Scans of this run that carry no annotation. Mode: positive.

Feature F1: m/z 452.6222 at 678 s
strong (>30%): 155.037 201.081 228.266 240.264 251.128 260.877 345.168 371.168 414.191 449.314 450.373

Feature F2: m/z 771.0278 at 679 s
strong (>30%): 158.964 226.952 362.928 430.910 498.898 566.894
medium (5-30%): 131.066 199.091 200.951 225.956 233.079 284.811 294.938 311.296 401.225 499.907 520.370 634.868 701.390 702.879 705.216 769.463

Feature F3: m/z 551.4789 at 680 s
strong (>30%): 122.099 226.951 267.166 270.308 285.305 304.147 324.337 338.146 345.919 349.849 405.225 466.251 472.200 481.263 483.269 503.276 504.244 508.543 548.453 548.583 548.844 549.423

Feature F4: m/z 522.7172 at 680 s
strong (>30%): 184.889 226.954 270.314 320.862 388.860 455.309 503.309 519.343 520.580
medium (5-30%): 187.148 253.888 272.333 323.173 330.841 362.922 390.353 453.161 464.525 498.732 504.310 519.387 520.801

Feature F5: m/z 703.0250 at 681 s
strong (>30%): 158.964 226.952 430.913
medium (5-30%): 147.114 205.170 289.097 292.022 294.943 345.158 361.138 362.927 393.193 400.292 401.226 431.907 432.922 434.937 498.896 499.915 547.260 574.422 701.384

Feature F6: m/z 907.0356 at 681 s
strong (>30%): 226.952 494.566
medium (5-30%): 136.110 253.065 265.961 269.085 284.267 362.925 388.857 430.913 434.925 495.566 498.891 566.883 634.876 635.873 673.897 702.873 703.861 770.848 903.569 904.574

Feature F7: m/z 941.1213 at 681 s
strong (>30%): 494.567 495.569
medium (5-30%): 141.093 158.964 226.950 264.988 311.222 362.923 374.161 401.675 425.013 430.914 447.809 498.898 509.613 509.923 576.996 634.877 673.886 858.345 906.807 938.826

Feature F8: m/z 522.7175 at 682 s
strong (>30%): 185.888 252.881 270.315 282.325 315.159 322.375 350.214 388.842 389.854 407.965 441.301 442.302 455.305 457.223 463.251 480.167 485.300 486.787 519.400 519.528 520.411 520.582

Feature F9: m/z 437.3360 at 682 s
strong (>30%): 120.075 149.023 158.964 177.168 184.899 214.257 231.980 252.890 271.149 286.317 300.969 320.856 341.035 353.098 372.169 376.281 391.144 434.203 434.286 435.136 435.206 435.284

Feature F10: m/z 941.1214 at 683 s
strong (>30%): 226.953 494.564 495.568
medium (5-30%): 122.098 158.962 216.921 258.974 265.959 290.959 363.062 430.912 437.168 496.565 498.892 508.574 509.343 522.593 523.591 524.593 573.149 668.106 920.556

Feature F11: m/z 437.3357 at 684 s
strong (>30%): 172.114 174.895 184.888 217.105 271.126 321.151 366.844 434.219 434.288 434.754 435.214
medium (5-30%): 214.253 242.282 252.873 253.874 320.866 375.275 435.282

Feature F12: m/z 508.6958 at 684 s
strong (>30%): 169.083 256.261 270.320 301.162 311.141 323.813 324.207 371.149 381.199 384.161 387.124 440.244 441.300 442.311 453.787 458.846 461.292 469.325 470.350 505.319 505.358 506.523

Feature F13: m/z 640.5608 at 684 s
strong (>30%): 129.991 199.085 226.951 227.144 254.294 265.963 295.197 303.893 312.294 371.173 473.930 508.929 535.323 569.316 570.320 571.249 574.326 576.885 611.384 637.392 638.429 638.596

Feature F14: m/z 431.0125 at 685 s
strong (>30%): 226.951
medium (5-30%): 158.962 362.921 429.322
weak (<5%): 57.965 134.091 159.962 161.023 177.110 227.957 228.952 231.081 240.141 265.967 294.938 335.286 362.153 416.265 428.282 428.726 429.275 429.410

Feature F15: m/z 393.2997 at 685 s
strong (>30%): 120.986 158.959 172.114 173.079 223.081 226.955 256.961 258.056 272.093 326.311 329.843 363.195 379.313 390.267 390.392 391.149 391.202 391.281 393.298

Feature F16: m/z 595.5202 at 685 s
strong (>30%): 158.954 190.124 226.951 245.122 252.963 286.176 294.942 297.331 331.176 362.931 374.904 388.860 458.846 459.976 492.554 505.559 509.273 525.288 529.291 538.591 553.440 593.471

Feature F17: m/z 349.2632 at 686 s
strong (>30%): 161.132 218.174 347.171 347.222 347.252

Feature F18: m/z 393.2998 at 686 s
strong (>30%): 112.900 127.038 158.959 204.177 226.949 256.954 308.081 350.065 391.198 391.273

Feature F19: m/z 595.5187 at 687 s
strong (>30%): 158.961 226.951 362.925 456.834 525.287 526.286 539.586
medium (5-30%): 90.977 174.993 188.031 189.080 227.213 230.120 268.309 287.308 320.114 350.166 388.858 410.759 524.814 562.390 592.432

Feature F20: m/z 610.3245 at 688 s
strong (>30%): 355.069 356.068
medium (5-30%): 221.084 239.094 266.998 281.046 285.006 299.060 301.059 326.967 357.067 358.070 359.069 371.101 372.096 400.985 418.990 577.123 578.117 607.352 608.389 608.667

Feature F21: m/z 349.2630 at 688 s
strong (>30%): 186.150 199.026 214.976 241.042 279.147 285.143 295.276 306.167 347.113 347.164
medium (5-30%): 142.125 218.170

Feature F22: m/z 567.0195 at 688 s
strong (>30%): 158.964 226.952 294.937 362.924 430.910
medium (5-30%): 123.090 129.985 226.881 265.962 287.109 389.834 431.913 434.974 458.936 495.848 498.903 500.912 534.335 563.490 564.849 565.281 565.327

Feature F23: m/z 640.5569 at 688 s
strong (>30%): 108.083 122.091 157.078 173.081 226.950 283.258 293.173 296.858 310.321 332.204 427.281 515.901 553.291 554.354 557.286 569.338 603.405 621.667 638.205 638.274 638.673 638.854

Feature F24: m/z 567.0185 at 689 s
strong (>30%): 158.962 226.951 294.939 362.926 430.914
medium (5-30%): 90.979 107.070 129.987 160.869 198.958 214.131 227.950 265.961 308.983 315.149 320.860 363.930 364.037 522.559 563.401 565.324 565.372

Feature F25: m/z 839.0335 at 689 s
strong (>30%): 158.961 226.950 702.866
medium (5-30%): 161.134 200.948 217.082 228.949 294.934 294.968 305.147 325.064 362.924 430.907 498.900 566.888 567.896 634.888 636.877 638.862 673.884 702.946 770.844

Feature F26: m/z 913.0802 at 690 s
strong (>30%): 494.565
medium (5-30%): 150.130 158.962 174.143 200.945 223.015 226.950 252.865 362.922 397.244 430.917 495.565 496.570 522.587 585.492 850.762 857.604
weak (<5%): 267.970 566.892 617.397 624.861 909.543

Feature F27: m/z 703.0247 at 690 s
strong (>30%): 158.964 226.951 362.925 430.912 701.397 701.498
medium (5-30%): 265.962 294.936 333.223 345.155 401.942 431.919 459.324 469.921 498.896 566.885 589.372 591.389 592.388 634.868 699.593 700.402

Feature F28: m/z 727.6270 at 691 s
strong (>30%): 158.967 172.072 207.973 226.948 252.877 253.853 279.137 280.138 301.193 311.929 317.017 362.928 430.911 469.973 473.142 531.266 589.481 644.406 652.947 660.371 686.436 725.520

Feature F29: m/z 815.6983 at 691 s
strong (>30%): 136.112 150.128 226.951 247.211 249.113 272.983 280.092 323.112 430.919 446.349 581.751 583.658 700.472 704.453 707.395 717.470 747.478 759.491 768.599 787.834 811.712 813.578

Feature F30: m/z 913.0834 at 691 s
strong (>30%): 494.565 495.567
medium (5-30%): 150.130 226.951 231.105 259.102 308.808 351.123 362.923 464.104 469.922 470.341 487.003 496.569 503.963 538.907 745.509 828.563 857.624 909.550 909.665 910.558

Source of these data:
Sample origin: Cyanobacteria
Instrument: maXis
Preparation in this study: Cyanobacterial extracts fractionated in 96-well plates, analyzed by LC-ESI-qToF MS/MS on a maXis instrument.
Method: LC-ESI-qToF MS/MS, maXis
Title: Cyanobacteria
MassIVE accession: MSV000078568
